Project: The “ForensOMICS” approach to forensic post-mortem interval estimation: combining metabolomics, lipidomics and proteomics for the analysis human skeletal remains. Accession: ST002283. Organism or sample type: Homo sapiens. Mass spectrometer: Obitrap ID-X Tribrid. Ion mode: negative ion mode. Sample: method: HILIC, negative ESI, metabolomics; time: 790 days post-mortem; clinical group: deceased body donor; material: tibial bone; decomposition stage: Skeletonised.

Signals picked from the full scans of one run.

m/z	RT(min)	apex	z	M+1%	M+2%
832.666	9.92	7.8e4	-	-	-
858.594	9.92	7.6e4	1	50	-
914.779	9.92	5.2e4	-	-	-
778.587	9.92	4.4e4	-	-	-
784.586	9.92	3.7e4	-	-	-
788.596	9.92	3.7e4	-	-	-
697.615	9.92	3.6e4	-	-	-
809.627	9.92	3.6e4	-	-	-
854.586	9.92	3.2e4	-	-	-
844.798	9.92	3.2e4	-	-	-
560.884	9.93	4.8e4	-	-	-
786.840	9.93	4.6e4	-	-	-
842.565	9.93	3.8e4	-	-	-
359.261	9.93	2.2e4	-	-	-
874.706	9.94	8.9e4	-	-	-
725.563	9.94	4.4e4	-	-	-
502.857	9.94	3.1e4	-	-	-
1046.701	9.94	2.8e4	-	-	-
494.150	9.94	2.4e4	-	-	-
804.659	9.95	5.5e4	-	-	-
941.691	9.95	3.5e4	-	-	-
826.668	9.95	3.3e4	1	71	-
477.342	9.95	2.6e4	-	-	-
708.605	9.96	7.3e4	-	-	-
755.674	9.96	4.6e4	1	41	-
758.461	9.96	2.8e4	-	-	-
400.907	9.96	2.6e4	-	-	-
608.319	9.96	2.5e4	-	-	-
446.261	9.96	2.4e4	-	-	-
693.537	9.98	7.9e4	-	-	-
840.650	9.98	7.7e4	1	50	-
726.659	9.98	6.9e4	1	50	-
908.639	9.99	3.5e4	-	-	-
411.268	10.01	5.2e4	-	-	-
789.654	10.01	3.6e4	-	-	-
377.243	10.01	3.0e4	-	-	-
662.824	10.01	2.8e4	-	-	-
718.635	10.02	5.4e4	-	-	-
816.714	10.02	2.7e4	-	-	-
512.877	10.03	2.8e4	-	-	-
